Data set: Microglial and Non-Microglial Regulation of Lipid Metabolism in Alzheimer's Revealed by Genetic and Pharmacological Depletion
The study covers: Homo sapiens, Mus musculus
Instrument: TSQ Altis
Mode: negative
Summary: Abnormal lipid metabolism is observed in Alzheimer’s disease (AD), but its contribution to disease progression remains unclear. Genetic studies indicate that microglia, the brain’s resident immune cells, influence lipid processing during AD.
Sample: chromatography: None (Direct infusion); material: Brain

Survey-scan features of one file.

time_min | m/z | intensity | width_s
0.17 | 913.1 | 4.4e4 | 6
0.17 | 984.6 | 4.1e4 | 6
0.17 | 987.8 | 3.9e4 | 4
0.17 | 868.1 | 3.7e4 | 5
0.17 | 904.2 | 3.5e4 | 7
0.17 | 611.9 | 3.3e4 | 6
0.17 | 956.8 | 3.3e4 | 4
0.17 | 636.5 | 3.1e4 | 5
0.17 | 907.1 | 2.8e4 | 5
0.17 | 948.1 | 2.7e4 | 5
0.17 | 997.3 | 2.6e4 | 6
0.19 | 984.2 | 5.9e4 | 10
0.19 | 693.9 | 5.9e4 | 8
0.19 | 656.1 | 5.8e4 | 6
0.19 | 665.3 | 5.6e4 | 6
0.19 | 936.3 | 5.5e4 | 6
0.19 | 929.1 | 5.3e4 | 6
0.19 | 649.2 | 5.2e4 | 6
0.19 | 633.1 | 5.0e4 | 8
0.19 | 719.6 | 4.9e4 | 7
0.19 | 949.2 | 4.8e4 | 9
0.19 | 650.3 | 4.8e4 | 17
0.19 | 938.5 | 4.8e4 | 12
0.19 | 644.8 | 4.7e4 | 5
0.19 | 671.0 | 4.2e4 | 8
0.19 | 681.6 | 3.9e4 | 7
0.19 | 996.9 | 3.8e4 | 6
0.19 | 995.6 | 3.4e4 | 10
0.19 | 992.3 | 3.4e4 | 7
0.19 | 986.0 | 3.3e4 | 5
0.20 | 736.9 | 9.1e4 | 10
0.20 | 643.3 | 7.4e4 | 15
0.20 | 654.4 | 6.6e4 | 22
0.20 | 608.1 | 6.3e4 | 4
0.20 | 694.8 | 6.1e4 | 6
0.20 | 629.0 | 6.0e4 | 6
0.20 | 988.4 | 5.7e4 | 4
0.20 | 663.9 | 5.4e4 | 11
0.20 | 854.2 | 5.3e4 | 6
0.20 | 683.7 | 5.3e4 | 21
0.20 | 980.4 | 4.6e4 | 10
0.20 | 692.0 | 4.4e4 | 11
0.20 | 987.3 | 4.2e4 | 12
0.20 | 969.6 | 3.7e4 | 10
0.20 | 973.2 | 3.7e4 | 4
0.20 | 983.8 | 3.4e4 | 5
0.20 | 955.8 | 3.3e4 | 5
0.20 | 950.9 | 3.2e4 | 2
0.21 | 754.5 | 2.1e5 | 7
0.21 | 738.0 | 7.6e4 | 6
0.21 | 677.5 | 7.5e4 | 6
0.21 | 606.7 | 6.3e4 | 12
0.21 | 740.7 | 6.2e4 | 6
0.21 | 618.0 | 5.7e4 | 11
0.21 | 712.2 | 5.7e4 | 18
0.21 | 735.2 | 5.7e4 | 8
0.21 | 637.0 | 5.5e4 | 6
0.21 | 869.5 | 5.2e4 | 14
0.21 | 616.1 | 4.6e4 | 6
0.21 | 966.2 | 4.5e4 | 9
0.21 | 621.6 | 4.4e4 | 10
0.21 | 947.2 | 4.3e4 | 11
0.21 | 801.2 | 4.1e4 | 5
0.21 | 974.5 | 4.0e4 | 9
0.21 | 958.3 | 3.9e4 | 10
0.21 | 826.9 | 3.4e4 | 13
0.23 | 786.5 | 1.2e5 | 20
0.23 | 799.0 | 8.6e4 | 15
0.23 | 672.2 | 7.2e4 | 14
0.23 | 872.4 | 6.9e4 | 11
0.23 | 680.7 | 6.8e4 | 7
0.23 | 673.7 | 6.5e4 | 9
0.23 | 906.5 | 6.3e4 | 19
0.23 | 867.4 | 6.0e4 | 15
0.23 | 859.3 | 5.7e4 | 10
0.23 | 706.8 | 5.7e4 | 12
0.23 | 902.5 | 5.3e4 | 14
0.23 | 908.5 | 5.3e4 | 18
0.23 | 741.5 | 5.2e4 | 8
0.23 | 611.4 | 5.1e4 | 20
0.23 | 634.8 | 4.8e4 | 10
0.23 | 653.5 | 4.7e4 | 10
0.23 | 638.0 | 4.6e4 | 6
0.23 | 878.0 | 4.3e4 | 14
0.23 | 927.8 | 3.6e4 | 7
0.23 | 975.2 | 3.0e4 | 6
0.24 | 674.9 | 1.0e5 | 4
0.24 | 613.2 | 6.8e4 | 10
0.24 | 892.9 | 6.7e4 | 10
0.24 | 610.8 | 6.2e4 | 6
0.24 | 630.3 | 6.2e4 | 6
0.24 | 874.5 | 6.1e4 | 15
0.24 | 632.4 | 5.8e4 | 16
0.24 | 695.5 | 5.8e4 | 22
0.24 | 656.4 | 5.7e4 | 17
0.24 | 624.1 | 5.6e4 | 28
0.24 | 628.2 | 5.5e4 | 10
0.24 | 870.5 | 5.4e4 | 6
0.24 | 898.5 | 5.3e4 | 14
0.24 | 909.9 | 4.7e4 | 9
